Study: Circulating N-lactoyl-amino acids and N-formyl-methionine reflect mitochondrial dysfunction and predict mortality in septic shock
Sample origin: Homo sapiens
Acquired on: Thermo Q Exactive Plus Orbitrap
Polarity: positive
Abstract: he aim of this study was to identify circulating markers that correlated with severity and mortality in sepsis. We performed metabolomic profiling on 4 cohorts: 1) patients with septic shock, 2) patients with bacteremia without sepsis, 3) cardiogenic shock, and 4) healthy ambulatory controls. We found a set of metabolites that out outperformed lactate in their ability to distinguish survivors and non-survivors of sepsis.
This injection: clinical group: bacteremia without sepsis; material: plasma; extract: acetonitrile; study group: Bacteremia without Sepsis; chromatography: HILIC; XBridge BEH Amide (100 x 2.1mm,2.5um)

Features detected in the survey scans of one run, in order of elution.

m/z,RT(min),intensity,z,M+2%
544.374,2.06,8.6e4,-,-
98.060,2.06,6.7e4,-,-
113.071,2.06,6.5e4,-,-
497.373,2.06,6.5e4,-,-
345.231,2.06,4.6e4,-,-
173.128,2.06,4.6e4,-,-
301.205,2.06,3.8e4,-,-
370.284,2.06,3.2e4,-,-
149.023,2.08,2.2e5,-,-
904.590,2.08,1.4e5,1,-
212.118,2.08,1.2e5,-,-
244.191,2.08,1.1e5,-,-
92.037,2.08,7.5e4,-,-
478.197,2.08,5.3e4,-,-
124.897,2.08,5.0e4,-,-
118.068,2.08,4.7e4,-,-
887.564,2.08,4.2e4,-,-
585.263,2.08,3.7e4,-,-
199.108,2.08,3.6e4,-,-
564.358,2.10,1.0e5,-,-
627.533,2.10,8.3e4,1,-
876.558,2.10,5.8e4,1,-
544.284,2.10,3.9e4,-,-
226.180,2.12,1.2e5,-,-
549.375,2.12,6.9e4,-,-
531.327,2.12,5.0e4,-,-
159.113,2.12,4.5e4,-,-
91.054,2.14,1.4e5,-,-
497.381,2.14,1.3e5,-,-
880.590,2.14,8.2e4,-,-
573.374,2.14,6.6e4,-,-
502.331,2.14,6.3e4,-,-
200.128,2.14,6.1e4,-,-
250.093,2.14,5.7e4,-,-
194.103,2.14,5.6e4,-,-
608.385,2.14,5.4e4,-,-
719.571,2.14,3.9e4,-,-
592.469,2.14,3.7e4,-,-
104.071,2.16,2.7e5,-,-
116.071,2.16,9.3e4,-,-
604.537,2.16,3.2e4,-,-
86.096,2.18,2.2e5,-,-
166.086,2.18,3.2e4,-,-
153.059,2.20,2.3e5,-,-
153.071,2.20,2.2e5,-,-
478.329,2.20,1.9e5,1,-
155.070,2.20,1.7e5,-,-
194.092,2.20,9.3e4,-,-
153.057,2.20,7.2e4,-,-
169.170,2.20,6.6e4,-,-
211.108,2.20,6.5e4,-,-
496.420,2.20,5.7e4,-,-
153.076,2.20,5.5e4,-,-
84.508,2.20,5.4e4,-,-
217.107,2.20,5.2e4,-,-
71.072,2.20,4.8e4,-,-
854.572,2.20,4.6e4,-,-
279.101,2.20,4.6e4,-,-
903.818,2.20,4.4e4,-,-
464.313,2.20,4.4e4,-,-
176.139,2.20,3.9e4,-,-
496.224,2.20,3.9e4,-,-
410.290,2.20,3.4e4,-,-
399.346,2.20,3.3e4,-,-
548.370,2.22,1.7e5,-,-
511.358,2.22,1.6e5,-,-
167.074,2.22,1.3e5,-,-
416.337,2.22,7.2e4,-,-
302.215,2.22,7.0e4,-,-
317.056,2.22,6.5e4,-,-
352.165,2.22,6.5e4,-,-
147.055,2.22,5.1e4,-,-
315.133,2.22,5.0e4,-,-
506.326,2.22,4.3e4,-,-
994.681,2.22,4.1e4,-,-
440.337,2.22,3.9e4,-,-
417.341,2.22,3.7e4,-,-
130.159,2.24,2.6e5,-,-
852.559,2.24,5.1e4,-,-
364.247,2.24,4.2e4,-,-
127.050,2.24,4.0e4,-,-
195.113,2.24,3.7e4,-,-
328.248,2.26,7.7e5,-,-
496.310,2.26,6.4e5,-,-
102.091,2.26,3.6e5,1,-
602.392,2.26,3.0e5,1,-
496.389,2.26,1.7e5,-,-
544.383,2.26,9.9e4,-,-
205.086,2.26,7.3e4,-,-
527.379,2.26,7.1e4,-,-
115.095,2.26,5.9e4,-,-
367.267,2.26,5.8e4,-,-
110.060,2.26,4.6e4,-,-
130.083,2.26,3.8e4,-,-
142.123,2.26,3.5e4,-,-
480.308,2.28,9.3e5,-,-
991.671,2.28,7.3e5,-,-
74.096,2.28,4.2e5,-,-
580.408,2.28,3.5e5,1,-
508.340,2.28,3.1e5,-,-
